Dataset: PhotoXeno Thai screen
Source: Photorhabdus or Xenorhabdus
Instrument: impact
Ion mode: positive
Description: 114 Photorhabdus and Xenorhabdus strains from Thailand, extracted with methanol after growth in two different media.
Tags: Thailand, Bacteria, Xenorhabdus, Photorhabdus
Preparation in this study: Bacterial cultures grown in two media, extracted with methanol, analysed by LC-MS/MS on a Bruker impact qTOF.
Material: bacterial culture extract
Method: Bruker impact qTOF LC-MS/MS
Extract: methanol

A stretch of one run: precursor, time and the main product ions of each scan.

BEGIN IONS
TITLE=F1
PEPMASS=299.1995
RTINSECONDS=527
109.100 51
135.044 74
162.054 36
162.092 51
163.061 38
167.083 40
173.061 49
190.086 310
191.088 52
205.108 221
219.081 39
236.085 86
237.092 55
238.087 43
264.137 35
266.117 134
267.119 47
280.133 77
281.138 127
294.146 48
296.164 999
297.168 212
END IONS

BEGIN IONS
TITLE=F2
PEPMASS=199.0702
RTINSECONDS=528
98.059 86
115.053 297
128.062 292
129.068 127
131.083 84
136.077 122
141.070 103
151.053 189
152.062 999
153.068 492
154.073 95
165.069 597
166.077 101
167.082 131
169.064 86
171.077 82
176.062 95
178.075 92
181.066 243
194.073 88
195.082 107
197.059 84
END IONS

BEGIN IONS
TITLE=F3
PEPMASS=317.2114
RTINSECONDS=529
95.085 999
96.085 113
101.042 141
105.067 116
109.100 274
116.035 171
117.069 204
121.099 231
123.116 237
131.084 159
133.061 453
133.100 211
135.117 138
213.058 113
213.091 317
253.051 103
254.057 315
271.061 164
282.049 113
293.084 138
295.067 113
302.044 126
END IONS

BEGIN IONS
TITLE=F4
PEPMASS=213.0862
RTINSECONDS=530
103.053 247
104.060 51
107.048 999
108.052 73
109.028 61
115.054 73
121.028 50
128.062 109
129.069 114
135.043 414
141.070 95
151.053 90
152.062 386
153.065 93
165.070 590
166.077 187
167.085 230
176.063 111
177.070 134
178.074 66
194.074 97
195.080 50
END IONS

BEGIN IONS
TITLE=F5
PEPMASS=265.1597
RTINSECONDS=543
98.973 199
100.980 164
105.035 164
105.069 393
107.085 999
110.974 293
114.033 169
115.053 348
119.086 383
120.080 437
124.987 174
126.969 249
131.087 199
134.955 164
134.976 174
135.081 398
152.070 457
170.912 184
180.100 194
191.086 273
200.018 199
220.088 189
END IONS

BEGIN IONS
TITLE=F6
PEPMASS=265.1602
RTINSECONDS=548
107.047 203
107.083 203
113.964 213
116.982 198
117.068 274
118.924 188
119.058 203
120.080 999
128.048 385
136.933 269
139.985 203
140.059 183
145.101 193
149.041 203
150.967 193
160.021 350
160.075 223
178.076 193
186.092 801
186.954 198
192.959 177
219.082 243
END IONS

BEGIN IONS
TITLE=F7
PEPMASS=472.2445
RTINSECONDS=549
95.084 44
97.100 30
98.984 35
105.036 162
109.100 67
121.100 54
135.117 45
216.064 68
229.198 63
257.194 460
258.198 85
259.192 42
263.173 36
300.236 160
301.238 33
313.219 34
331.230 999
332.234 173
333.229 60
411.195 103
472.250 48
END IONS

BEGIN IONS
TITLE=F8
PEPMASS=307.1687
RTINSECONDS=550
95.085 154
103.053 86
104.062 51
105.068 101
109.101 74
115.054 120
117.069 999
118.073 132
131.085 494
132.086 44
134.956 55
136.034 68
136.975 57
137.041 448
137.095 82
138.043 58
145.100 108
151.056 101
157.101 40
181.102 61
262.215 122
264.230 70
END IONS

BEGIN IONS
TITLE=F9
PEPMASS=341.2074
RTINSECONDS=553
97.100 39
113.059 26
114.054 49
117.069 66
120.078 31
127.043 62
128.081 26
130.085 35
134.956 78
150.948 34
163.057 36
169.974 30
173.090 28
187.006 26
206.106 34
240.228 30
242.984 26
261.062 45
277.219 27
301.099 30
326.187 42
341.212 999
END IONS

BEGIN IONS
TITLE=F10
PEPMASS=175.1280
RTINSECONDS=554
101.001 531
105.041 81
106.063 96
108.996 107
115.053 406
116.005 229
116.056 195
117.071 129
118.062 147
120.081 118
121.028 88
127.058 151
128.061 999
129.067 251
133.010 85
136.111 100
149.020 125
155.061 170
157.066 151
160.994 85
167.039 96
171.057 85
END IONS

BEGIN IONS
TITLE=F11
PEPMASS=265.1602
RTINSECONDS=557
95.084 206
105.068 312
107.048 999
109.027 201
120.079 550
121.026 211
129.071 285
130.065 285
135.043 798
152.061 233
157.075 328
157.101 196
165.069 613
167.082 222
172.010 185
177.071 227
185.057 185
194.068 180
199.072 206
208.099 238
213.090 878
225.041 201
END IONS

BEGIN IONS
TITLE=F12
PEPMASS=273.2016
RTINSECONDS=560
95.084 514
97.098 177
105.068 171
106.074 171
109.101 372
117.069 999
122.057 183
128.050 219
128.061 266
128.963 296
129.069 390
131.084 296
136.933 195
136.973 284
143.087 225
146.082 236
174.062 177
197.134 213
215.211 467
232.133 627
241.014 207
270.318 266
END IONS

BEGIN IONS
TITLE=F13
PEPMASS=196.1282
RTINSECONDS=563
98.058 748
100.074 561
103.054 245
105.068 290
107.048 857
114.080 226
115.053 445
117.069 561
120.079 354
122.057 277
124.112 219
135.043 367
136.075 284
136.112 380
137.074 226
141.140 367
150.090 329
150.126 264
153.067 309
154.074 999
164.108 503
177.104 303
END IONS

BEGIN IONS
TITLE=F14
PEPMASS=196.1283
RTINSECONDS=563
98.059 531
101.077 177
105.029 153
107.048 382
107.069 282
113.938 172
115.056 344
117.069 339
124.111 579
125.002 148
135.042 239
136.076 258
149.108 191
150.090 330
154.073 999
155.086 440
156.077 182
164.106 550
169.134 421
193.131 163
194.136 167
196.132 335
END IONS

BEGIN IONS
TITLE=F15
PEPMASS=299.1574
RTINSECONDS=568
107.087 316
111.092 606
115.021 333
116.059 307
117.069 606
118.925 350
120.079 743
127.097 999
129.067 376
129.100 307
130.069 410
144.078 427
149.016 324
153.114 384
155.083 342
157.067 367
168.043 359
192.094 307
201.057 444
213.024 410
251.090 410
281.051 436
END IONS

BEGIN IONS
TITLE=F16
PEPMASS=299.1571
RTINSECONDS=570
98.971 241
107.086 409
115.052 355
117.070 999
125.998 221
127.102 416
129.101 261
131.087 248
134.956 241
135.079 503
150.126 255
150.953 255
180.081 235
193.100 275
201.053 261
216.040 221
242.076 288
273.944 322
281.054 268
285.136 255
296.168 261
299.160 416
END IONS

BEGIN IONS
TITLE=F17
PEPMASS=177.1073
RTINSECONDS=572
95.070 192
96.043 187
97.075 165
97.969 154
101.002 867
102.997 187
105.033 230
105.071 241
115.053 335
116.056 258
117.068 692
118.065 159
118.997 187
120.080 203
128.062 999
129.068 214
130.068 165
131.065 181
133.066 351
143.080 176
145.066 187
160.021 170
END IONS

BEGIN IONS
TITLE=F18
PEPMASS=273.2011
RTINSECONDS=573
95.084 999
97.064 192
105.033 818
105.068 238
107.084 231
109.100 210
117.069 199
118.920 199
121.100 213
123.043 320
123.116 181
126.091 174
128.060 167
129.069 228
133.063 210
135.080 210
143.099 171
145.101 188
147.116 195
154.941 164
193.132 203
232.133 370
END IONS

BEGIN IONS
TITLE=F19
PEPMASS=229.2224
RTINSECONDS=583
97.989 36
115.056 41
118.044 35
120.043 76
124.968 53
125.069 60
126.966 43
127.055 71
132.030 43
136.074 165
154.086 194
154.122 38
155.046 38
167.140 35
169.073 46
171.029 35
172.205 999
173.207 66
181.002 36
181.098 56
182.082 160
184.061 40
END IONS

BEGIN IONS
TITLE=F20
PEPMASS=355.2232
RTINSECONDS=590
97.103 457
110.067 559
114.055 491
128.071 999
132.088 592
142.052 457
163.147 457
185.111 762
192.959 508
222.100 626
224.075 508
240.060 474
263.083 745
269.980 474
281.088 491
282.119 559
291.163 474
309.207 491
310.222 643
323.095 525
328.134 576
352.299 965
END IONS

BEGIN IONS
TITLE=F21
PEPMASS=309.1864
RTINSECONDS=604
95.084 158
107.084 226
134.067 163
136.972 280
142.935 249
147.118 321
157.103 149
165.084 203
168.138 276
175.033 249
176.987 176
177.172 158
187.005 145
195.091 172
198.057 230
229.228 303
235.122 154
251.080 289
266.105 638
276.135 280
281.125 999
282.134 276
END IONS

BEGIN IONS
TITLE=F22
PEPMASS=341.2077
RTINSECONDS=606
95.084 386
96.017 378
98.981 596
118.068 319
134.956 999
141.112 327
175.026 336
181.101 277
187.006 277
214.121 327
226.043 277
240.226 269
245.048 269
254.080 403
263.172 327
277.213 411
281.221 327
295.231 285
305.100 369
326.186 411
327.217 269
330.109 294
END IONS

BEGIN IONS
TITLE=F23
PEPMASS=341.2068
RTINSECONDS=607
98.984 70
109.098 42
110.034 38
126.047 44
132.087 59
134.955 92
145.978 48
151.112 37
166.999 38
185.133 38
187.005 47
240.062 73
240.963 42
254.079 62
262.291 38
276.095 38
277.210 55
294.219 60
296.292 42
330.117 61
337.237 39
341.212 999
END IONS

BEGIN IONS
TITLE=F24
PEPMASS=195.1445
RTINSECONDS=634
98.060 300
100.074 317
102.029 223
107.048 752
108.079 194
115.054 288
124.112 165
126.983 165
127.052 206
135.043 394
136.112 282
145.075 165
145.962 188
150.092 247
150.126 241
151.085 176
154.072 311
156.963 165
164.106 999
169.132 194
176.107 200
180.100 176
END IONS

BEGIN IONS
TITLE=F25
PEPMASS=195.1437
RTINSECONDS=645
98.060 702
100.075 203
105.070 318
107.048 241
107.066 192
107.957 176
112.954 241
113.937 154
114.094 170
118.064 296
124.111 269
125.086 159
125.116 170
135.042 450
135.105 181
138.041 198
149.108 291
150.092 500
151.126 203
154.073 593
164.107 999
193.159 143
END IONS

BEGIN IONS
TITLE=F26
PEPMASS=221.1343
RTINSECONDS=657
95.084 238
102.945 109
105.075 133
106.064 105
107.072 116
115.050 140
117.069 158
119.927 130
123.078 112
127.052 133
128.062 999
129.070 677
131.083 249
133.098 98
141.070 635
143.086 579
146.068 112
155.086 189
157.101 379
169.099 203
183.117 182
208.030 112
END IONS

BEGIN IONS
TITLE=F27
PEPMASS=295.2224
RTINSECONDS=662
95.084 152
97.098 46
107.085 50
117.068 49
123.035 71
127.110 46
129.069 44
133.102 44
144.084 46
155.086 38
169.121 52
192.957 38
211.130 53
223.130 57
224.134 41
225.148 40
231.031 52
238.061 40
239.170 80
240.169 50
280.263 55
295.227 999
END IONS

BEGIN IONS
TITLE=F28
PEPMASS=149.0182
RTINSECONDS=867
98.983 63
100.116 72
103.053 199
105.043 280
106.066 68
107.071 145
108.068 77
120.080 357
121.029 325
121.085 158
122.101 172
123.088 122
124.098 90
124.967 54
126.971 86
131.049 104
132.066 95
133.960 167
134.095 805
135.103 999
137.103 50
149.021 230
END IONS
